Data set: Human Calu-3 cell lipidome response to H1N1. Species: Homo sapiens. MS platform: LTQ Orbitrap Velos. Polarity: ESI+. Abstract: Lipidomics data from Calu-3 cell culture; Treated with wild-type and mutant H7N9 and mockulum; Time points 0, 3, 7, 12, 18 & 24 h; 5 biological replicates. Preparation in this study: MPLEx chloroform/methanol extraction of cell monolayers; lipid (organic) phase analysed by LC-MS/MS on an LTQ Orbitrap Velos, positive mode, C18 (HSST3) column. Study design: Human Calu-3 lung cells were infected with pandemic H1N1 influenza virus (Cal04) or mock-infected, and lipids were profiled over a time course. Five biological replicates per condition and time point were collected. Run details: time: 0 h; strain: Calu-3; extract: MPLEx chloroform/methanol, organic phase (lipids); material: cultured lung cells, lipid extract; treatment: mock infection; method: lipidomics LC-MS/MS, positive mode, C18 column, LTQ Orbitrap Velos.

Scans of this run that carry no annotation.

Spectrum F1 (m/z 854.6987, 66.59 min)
184.0064:100 795.7137:10 837.6868:4 671.6429:3 592.7228:2 836.5056:2

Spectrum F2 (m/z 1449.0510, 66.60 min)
873.5181:100 1431.3302:43 1393.2531:40 847.6555:39 855.6495:37 848.6267:29 1389.9299:26 1006.8713:25 881.4783:23 874.5289:21 872.4342:20 849.6462:16 1377.4120:15 845.6902:14 830.5959:14 827.6062:13 1421.1686:13 854.6072:12 575.5486:11 785.5145:10 878.3677:9 1187.6550:9 846.6188:8 1166.7543:8 1412.6704:6 1320.0867:3

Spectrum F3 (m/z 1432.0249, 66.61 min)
852.7206:100 853.5601:92 1415.5171:89 1413.4037:82 855.5134:74 1298.8754:73 854.7046:72 578.6222:64 1356.8842:61 1188.6744:61 577.5525:59 633.6130:58 1372.4230:57 1396.3000:52 802.8867:46 886.7694:46 1118.6948:42 821.7711:42 842.6284:38 1374.1731:35 536.5687:34 430.4227:34 579.6201:30 1275.9597:29 1388.7264:28 965.1409:27 1181.8582:25 879.7488:24

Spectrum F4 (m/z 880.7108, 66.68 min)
821.6996:100 183.9935:39 862.8943:30 821.0692:26 792.9968:11 822.8159:9 844.7217:8 279.0221:8 862.1243:8 757.6898:7 793.9850:6 850.9183:6 485.4200:6 851.7557:6 675.9443:5 507.5556:5 684.1331:4 836.5502:4 697.6187:4 339.1808:4 606.5807:4 784.0355:4 848.7538:4 777.1250:4 185.0710:3 796.6135:3 557.5300:3 673.6733:3

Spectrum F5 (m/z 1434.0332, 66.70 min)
1434.0508:100 1416.0597:58 1417.0787:39 1401.4323:24 1398.3787:19 871.7703:19 813.0200:17 881.6477:17 1202.9701:15 733.5102:15 897.7799:14 1373.5620:14 533.4314:13 853.5326:13 1390.2004:12 979.7220:12 841.6311:12 1218.5680:11 1267.1719:11 1096.6080:10 885.5898:10 1349.6547:10 825.6963:10 828.4426:10 810.8175:10 808.6085:10 704.5556:9 978.9106:9

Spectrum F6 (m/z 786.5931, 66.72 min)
184.0160:100 768.7906:43 727.7311:20 392.2645:10 534.3510:9 503.1740:7 661.2145:5 758.8494:5 364.1896:5 448.4500:5 728.6470:5 726.7823:4 642.6564:4 743.2408:4 532.5157:4 778.0415:4 750.8757:3 767.8851:3 715.9369:3 743.8429:3 744.4744:3 314.3224:3 769.8846:3 563.2493:3 533.5013:2 684.6777:2 473.4807:2 564.6715:2

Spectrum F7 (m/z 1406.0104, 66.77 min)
1389.0328:100 1387.7616:56 1361.3181:53 1375.3505:47 699.7701:46 1362.4760:45 731.4774:45 1259.2548:33 1370.1787:32 812.4103:29 1344.4303:29 1404.0867:28 1317.8413:27 789.6107:26 1335.4200:25 766.7746:25 1094.0314:24 1395.3271:22 1047.8346:22 1001.9640:20 900.8844:19 1200.8357:19 1260.3262:18 715.5480:17 785.2631:17 1213.7385:17 845.2753:17 557.6984:16

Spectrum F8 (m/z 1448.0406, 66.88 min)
875.5262:100 1430.3240:50 873.6383:42 847.6141:42 1429.1238:33 881.5226:24 827.5675:16 1405.0845:15 1387.8617:14 773.7682:12 849.5736:12 1035.9333:11 871.5533:11 1403.6898:11 854.6031:11 1431.1658:11 1409.5443:10 953.8907:10 703.6196:10 601.7034:9 1424.7345:9 855.6896:9 898.5410:8 541.3486:8 1379.3630:8 701.6486:7 583.5217:7 538.6997:7

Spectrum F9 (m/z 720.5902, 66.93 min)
184.0170:100 595.3605:18 702.8306:8 703.6913:6 579.5530:4 185.0144:3 660.6774:3 593.5652:2 594.4139:2 469.1382:2

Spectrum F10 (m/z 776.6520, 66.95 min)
184.0277:100 654.6152:69 184.9942:40 743.6599:28 760.6316:17 392.3659:15 761.6403:8 718.4924:8 387.2934:7 593.7067:7 655.4008:6 186.0986:5 719.5149:4 735.5757:4 747.0393:4 390.3051:4 720.7039:4 637.6639:3 680.6464:3 664.3737:3 510.2090:3 507.4267:3 523.3558:2 476.6633:2 610.5355:2 393.3154:2

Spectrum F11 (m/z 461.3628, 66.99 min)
443.3410:100 141.0787:19 345.2273:18 289.1001:17 303.0575:16 452.6714:14 207.0945:13 401.3192:12 444.3080:12 208.9833:11 445.3210:10 404.9077:10 417.2146:10 440.0427:8 291.0193:7 377.3822:7 349.1374:7 195.1371:6 403.3596:6 415.1567:5 433.0473:5 431.5244:5 430.3079:5 155.1623:4 403.9947:4 373.3306:4 335.3837:4 384.4043:4

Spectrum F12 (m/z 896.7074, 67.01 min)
877.9258:100 878.9514:69 837.8680:56 492.4549:35 689.8409:26 490.3524:23 859.6990:21 809.5588:20 881.7925:20 615.3264:20 624.3829:17 493.7263:17 681.5392:16 894.7363:15 840.3822:15 658.4492:15 849.9193:15 803.0930:14 745.5577:13 389.0507:13 892.0492:13 773.8218:13 883.1077:12 853.6345:12 488.3441:11 865.1396:11 531.5438:11 868.4830:11

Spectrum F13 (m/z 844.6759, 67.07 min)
184.0649:100 785.7462:78 826.7163:23 700.8831:15 633.3677:15 835.1987:15 591.3346:14 784.8188:12 593.3998:11 786.5709:11 635.5698:10 563.4081:9 533.2067:9 686.2776:9 720.8013:9 638.5532:9 607.4596:7 560.6859:7 462.4462:7 642.4916:6 659.7596:6 824.0309:6 828.3842:6 801.6029:6 521.0675:6 504.6075:5 703.8556:5 587.6005:5

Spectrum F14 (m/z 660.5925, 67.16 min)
387.3206:100 359.3054:90 642.6516:23 643.6722:12 265.3203:8 321.3844:6 322.3962:6 602.5648:6 292.3604:4 377.4537:4 378.3833:4 266.3087:3 600.3076:3 605.3871:2 630.6972:2 651.5950:2 601.3922:2 625.6021:2

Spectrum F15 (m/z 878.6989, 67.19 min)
183.9570:100 819.6797:67 283.1975:63 311.2151:30 255.1715:20 818.6724:19 604.6616:13 596.5797:5 592.5355:5 695.5671:5 835.7870:5 860.3350:4 624.5679:2 820.9797:2

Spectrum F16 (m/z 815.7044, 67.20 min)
184.0393:100 798.7772:15 675.7990:8 185.1261:6 757.6298:6 799.9803:3 393.3973:3 476.4735:2 392.3516:2

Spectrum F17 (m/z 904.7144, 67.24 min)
845.6880:100 886.7263:53 184.0991:42 721.6766:36 844.7665:31 621.4807:30 464.4752:14 887.8197:14 521.4954:13 843.5383:10 592.8203:10 677.6895:9 878.1010:9 847.9077:9 520.4983:8 846.9530:7 622.3132:7 861.3867:7 824.4674:6 639.3970:6 490.1747:6 603.7100:6 722.8467:6 283.3282:6 602.4104:6 774.5790:6 806.7673:5 874.1012:5

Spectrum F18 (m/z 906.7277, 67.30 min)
847.7570:100 723.6382:28 848.6049:26 888.9860:22 183.9816:21 846.9872:19 888.2231:17 887.5426:14 850.7249:14 622.5780:10 685.8518:10 761.0624:10 828.4755:10 864.5878:9 874.4991:9 898.4136:8 497.4342:8 310.3240:8 868.6992:8 702.0431:7 889.7303:7 284.2795:7 309.3309:7 877.7847:7 627.7038:6 820.7363:6 496.4979:6 319.3288:6

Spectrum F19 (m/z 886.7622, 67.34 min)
886.7714:100 868.9812:12 867.9348:11 184.1037:9 602.5588:7 827.7291:6 601.7202:4 812.5781:4 851.8429:4 826.6683:3 607.9518:3 630.4143:3 870.0326:3 577.7223:3 857.2871:3 822.4712:3 785.1680:3 823.8381:3 853.8082:3 760.6836:2 604.5626:2 493.3861:2 855.1173:2 878.4020:2 872.6835:2 858.8851:2 215.0818:2 576.5081:2

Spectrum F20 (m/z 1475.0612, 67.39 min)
872.4305:100 899.6240:55 873.3524:52 876.6317:40 900.5948:38 871.5919:35 668.0140:32 1112.1531:29 883.6041:27 533.4591:25 853.6656:24 947.6997:24 601.7612:23 854.5399:23 637.4048:22 625.6649:21 874.8643:21 848.5209:21 603.5095:20 1103.3998:20 1372.0908:19 875.6375:19 576.6985:15 856.4270:13 1457.4843:10 1420.4200:10 1418.0614:9 1070.7196:8

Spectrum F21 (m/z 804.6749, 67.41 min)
183.9966:100 804.6815:52 185.0824:27 185.9648:14 786.5909:9 744.8340:5 796.4907:4 761.5122:3 663.4471:3 681.8727:3 621.7025:2 648.6398:2 746.9736:2 745.6793:2 788.0911:2

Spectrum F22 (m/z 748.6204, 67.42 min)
184.0016:100 185.0843:15 706.2075:13 731.6797:10 364.3368:5 732.7134:5 465.3578:4 511.5350:4 385.3222:3 651.5139:3 386.3575:3 493.4213:3 690.8409:3 667.4673:2 464.2137:2 739.6388:2 693.5734:2

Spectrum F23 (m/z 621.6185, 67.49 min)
365.3504:100 309.2967:61 347.3772:60 239.2582:60 603.6574:44 225.1233:36 297.2742:35 211.1837:31 565.3207:29 155.1971:27 197.2031:25 253.2991:24 169.1226:23 183.1377:20 604.5303:19 281.2834:19 141.1062:17 509.2284:16 433.2764:14 561.4464:13 267.2967:10 127.0593:10 113.1493:9 356.9832:8 257.2739:8 579.6723:7 612.7386:7 545.4819:6

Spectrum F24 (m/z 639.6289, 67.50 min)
283.2625:100 312.2976:83 311.2942:77 284.2664:68 583.2483:16 109.1014:7 205.9653:7 580.5351:6 300.9375:6 623.3484:6 481.8373:6 90.0961:6 132.1175:5 224.2081:5 187.1478:5

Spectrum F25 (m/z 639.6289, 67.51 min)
639.6284:100 621.6116:45 311.2787:24 622.5434:23 283.3301:23 312.3704:21 284.3046:18 581.6119:8 583.4963:7 580.6143:7 579.7991:5 595.4473:5 631.0740:4 623.5275:3 597.7563:3 594.4555:3 383.3104:3 551.5486:2 582.4720:2 604.7073:2 598.6445:2 575.6776:2 531.8502:2 596.3885:2 552.5508:2 469.4185:2 527.5081:2 590.6533:2

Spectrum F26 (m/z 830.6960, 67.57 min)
184.0079:100 185.0105:25 689.7277:23 812.7603:9 592.9230:5 563.9285:5 186.1305:4 549.5825:4 795.5525:3 813.7878:3 771.8650:3 708.3427:3 454.2847:3 647.7218:3 578.5101:3 743.6555:3 566.6049:3 407.3716:2 773.8795:2 574.9692:2 745.3235:2 577.3534:2 564.6602:2 650.0947:2 661.2144:2 367.1247:2

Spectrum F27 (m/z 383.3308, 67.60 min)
327.1392:100 365.4275:17 328.0576:12 253.2060:5 247.1996:3 352.0223:3 239.0963:3 229.1313:3 231.1872:2 143.1872:2 255.1785:2 325.3136:2

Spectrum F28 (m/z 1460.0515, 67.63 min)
853.7101:100 882.5872:95 871.5199:66 1441.9591:59 1442.8230:51 1400.3003:50 606.6758:48 865.6251:46 1416.3708:44 881.8193:43 880.6998:40 857.5809:33 1059.9198:33 822.7273:32 852.5895:31 854.5083:30 1399.2062:29 1336.1542:29 1374.6899:28 906.9584:27 1443.5166:27 1352.5530:26 631.5078:25 844.7800:24 1418.3083:24 971.1420:23 1177.4038:23 1342.0276:22

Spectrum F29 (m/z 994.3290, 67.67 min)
221.0840:100 225.0424:82 149.0446:59 239.0946:41 299.0611:41 281.0506:33 400.9962:22 295.1029:20 167.0553:13 355.0702:12 184.0728:9 207.0318:9 316.9023:8 642.9762:7 399.9957:7 641.9775:6 209.0110:6 227.0224:5 285.0082:5 147.0649:4 624.9651:4 313.1156:4 369.1231:4 623.9722:4 359.0281:4 315.9074:2 329.9758:2

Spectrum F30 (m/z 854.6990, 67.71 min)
184.0212:100 795.7622:9 836.8209:3 614.5709:2 837.7122:2

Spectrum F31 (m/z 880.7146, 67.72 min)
183.9978:100 821.7028:78 837.6674:59 739.7412:21 283.2281:10 820.8374:8 697.6483:8 863.1335:6 184.9671:5 614.5588:5 311.2926:4 592.6841:4 255.1389:4 757.7522:4 284.2927:2 862.2377:2 822.7269:2 864.0137:2

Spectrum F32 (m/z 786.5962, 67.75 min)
503.1082:100 768.6410:63 769.2645:53 184.0423:39 744.9164:35 534.3932:29 504.5487:28 533.4565:25 662.5868:21 548.4828:21 488.2372:18 530.6532:14 761.9391:14 281.0802:13 652.6296:13 428.3887:12 478.3361:11 501.2635:11 617.4594:10 709.7456:10 766.3403:10 763.2477:9 602.3021:9 550.3911:9 727.5907:8 743.4548:8 668.6620:7 622.7910:7

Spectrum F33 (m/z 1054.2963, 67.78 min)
1037.0282:100 355.0916:97 1038.1305:84 356.0986:83 429.0685:53 281.0003:46 430.1733:43 504.1411:36 503.1561:34 266.9840:32 342.1348:26 995.0447:25 267.9641:24 993.4803:21 967.1881:19 606.6605:18 1025.3152:18 282.0825:18 340.9898:16 1013.3041:16 390.0403:16 605.6816:16 1019.2775:15 298.9815:15 1026.9100:13 996.9573:13 924.8918:12 996.1417:12

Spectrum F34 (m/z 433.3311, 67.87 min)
98.9842:100 210.9498:25 208.9528:18 320.9174:3 212.9466:3 322.9158:3

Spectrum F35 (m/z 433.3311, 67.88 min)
320.8921:100 322.8956:88 318.9391:17 210.9685:13 323.8921:9 321.9788:9 415.3381:7 208.9797:6 416.3346:6 99.0364:2 405.3854:2

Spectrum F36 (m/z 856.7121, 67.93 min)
184.0576:100 796.7706:29 769.6837:22 839.7200:19 797.7142:18 838.2882:16 573.0303:13 600.5076:13 185.0257:12 799.0487:11 699.8666:10 589.4745:9 821.9305:8 813.6149:8 601.5024:7 619.6204:7 810.1533:7 770.6483:6 649.6605:6 810.8694:6 427.5105:6 592.4974:5 814.5322:4 590.6174:4 455.1951:4 591.5188:4 734.6288:4 851.2500:3

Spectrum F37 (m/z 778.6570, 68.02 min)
654.7499:100 184.1138:72 760.7797:58 185.0697:25 392.2404:19 743.8353:19 522.6145:15 387.2403:13 593.7592:11 761.6644:11 735.5829:9 637.7952:9 748.2340:9 655.8649:8 731.1624:8 540.5543:8 591.4338:7 773.2095:7 596.2525:7 186.1340:7 430.3581:6 507.4835:6 632.6617:6 535.6793:6 758.2395:6 521.7698:6 485.2422:6 680.6423:6

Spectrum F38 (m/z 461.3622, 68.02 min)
149.0232:100 222.9764:36 223.9780:15 459.1880:11 109.1008:6 149.1320:5 410.9268:5 177.1675:4 354.1326:4 200.8842:4 163.1175:4 206.9025:4 99.0090:3

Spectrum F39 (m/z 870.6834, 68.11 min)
184.0033:100 852.8002:20 551.5492:14 746.7751:14 464.4346:13 810.5487:11 851.9178:10 492.3996:8 490.4278:7 462.3864:7 853.9010:7 606.6120:6 811.6943:6 425.4515:6 614.5979:5 798.2510:4 306.0988:4 586.2011:4 411.3534:4 588.4513:4 396.2739:3 562.9208:3 773.1273:3 503.3735:3 504.4675:3 734.6418:3 307.9403:3 782.1006:3

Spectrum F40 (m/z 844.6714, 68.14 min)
593.3538:100 720.7579:84 826.3849:58 184.0309:50 785.7156:44 505.1824:30 341.1798:30 786.9193:30 817.3583:28 504.4185:23 591.3821:23 827.1289:22 834.8872:22 789.7072:19 559.4567:18 698.8563:17 635.2624:17 560.4679:16 650.1471:16 563.2522:15 828.0378:15 761.7899:15 733.4854:14 697.6300:13 784.7795:13 574.6411:13 691.4479:11 644.7050:10

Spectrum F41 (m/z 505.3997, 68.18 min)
487.5403:100 489.2463:23 503.4684:22 249.2707:20 296.3661:17 351.2866:15 446.2905:14 477.4554:13 485.2916:13 461.4983:13 323.3586:13 448.3172:12 393.2091:11 446.9966:11 494.1706:11 297.2603:10 459.1052:9 497.2216:9 253.1168:9 171.1000:8 317.3626:8 271.3333:8 457.0669:7 282.1860:7 416.1898:6 237.1476:6 251.0470:5 337.4073:5

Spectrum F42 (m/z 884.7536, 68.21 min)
867.0775:100 866.2255:69 825.7616:30 824.4878:24 184.0516:21 797.7180:18 599.0981:18 813.8596:16 701.6785:14 294.1964:14 646.7819:13 617.5334:13 577.7925:12 547.6486:12 399.3636:12 600.4684:12 829.0310:11 628.5011:11 876.4132:11 504.7238:11 752.6870:10 744.0615:10 865.2711:10 627.7477:9 698.3490:9 681.2667:9 685.7568:9 368.4410:9

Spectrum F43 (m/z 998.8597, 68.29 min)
537.5586:100 555.5541:49 313.2410:35 980.9580:35 980.0321:29 427.3341:18 739.7053:17 963.9170:16 938.5347:15 939.7679:13 981.7811:9 956.9093:6 940.6591:6 563.6575:6 913.7830:5 955.8315:5 963.0074:4 549.4967:4 962.3270:4 716.4194:4 853.5591:4 923.8580:3 865.5463:3 957.8639:3 971.6997:3 868.7446:3 983.1851:3 954.1843:3

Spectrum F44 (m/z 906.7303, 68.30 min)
847.7607:100 184.1059:29 723.7201:16 888.2722:15 888.9132:14 846.6730:13 355.2546:6 848.7252:5 876.2968:5 890.2103:5 765.8142:4 492.0404:4 625.6893:4 429.1624:4 619.6912:4 411.4546:4 875.0564:4 808.7794:4 845.0137:3 685.5107:3 782.6224:3 868.2460:3 819.3130:3 371.2504:3 621.1461:3 722.7260:3 403.0323:3 507.4096:3

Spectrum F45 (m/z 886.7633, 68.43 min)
868.9348:100 868.2268:86 827.7692:83 184.0491:66 630.5911:48 845.9072:46 829.1696:35 826.6130:30 575.4337:30 843.7571:29 631.7205:27 660.6841:26 877.5369:25 504.4391:25 842.5291:24 777.5186:22 604.3311:21 860.2614:21 798.0361:20 830.0416:20 705.8027:18 840.9102:18 850.8171:18 856.7311:17 766.6193:17 506.4606:16 266.1776:16 704.8616:16

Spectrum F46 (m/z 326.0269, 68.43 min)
266.9893:100 224.9788:98 266.0059:35 223.9782:12 222.9938:5 248.9731:2

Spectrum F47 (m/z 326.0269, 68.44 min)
265.9760:100 267.0005:45 308.1974:37 307.3024:15 238.2669:12 309.2674:10 268.2587:9 258.1835:8 263.2105:8 233.2754:7 186.1498:7 234.1961:7 200.2534:5 199.1739:5 138.1599:5 275.1028:4 208.2490:3 251.2498:3 296.1970:3 137.0980:3 281.2439:3 282.2468:3 223.2352:3 228.1645:3 154.0314:3 182.1661:2 127.0862:2 279.1364:2

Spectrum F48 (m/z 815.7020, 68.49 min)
184.0272:100 797.7727:22 184.9736:5 756.5518:5 798.6974:4 730.6375:3 780.2815:3 755.5703:2 691.7916:2 717.5349:2 773.3868:2 786.0022:2

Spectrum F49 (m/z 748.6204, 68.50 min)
183.9978:100 730.7739:8 184.9464:7 731.5753:5 563.7242:4 364.2686:3 729.9097:2

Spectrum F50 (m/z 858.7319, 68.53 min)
183.9578:100 840.9469:27 717.6523:20 574.9019:13 840.0339:11 800.7040:9 799.7229:8 602.7358:8 842.0862:8 771.5396:6 573.7571:6 603.6647:5 801.4277:5 594.3683:5 760.5454:5 798.4607:5 786.2900:4 828.8901:4 546.9143:4 588.4827:4 787.2930:4 691.2198:4 423.2965:4 814.6433:4 785.0221:4 757.8153:4 630.8568:4 833.2915:4

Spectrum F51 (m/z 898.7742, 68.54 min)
492.4437:100 839.7466:83 879.9363:83 880.9393:79 881.8145:54 520.5406:51 839.0573:37 843.6239:25 308.1921:22 671.6492:21 868.5453:20 615.0092:19 518.6177:19 884.9180:19 811.0028:19 306.0539:18 810.3445:18 574.4655:18 184.1100:17 462.2819:16 644.6063:15 490.5288:15 597.6002:14 617.7660:14 573.4755:14 889.8688:14 571.5947:14 835.7754:14
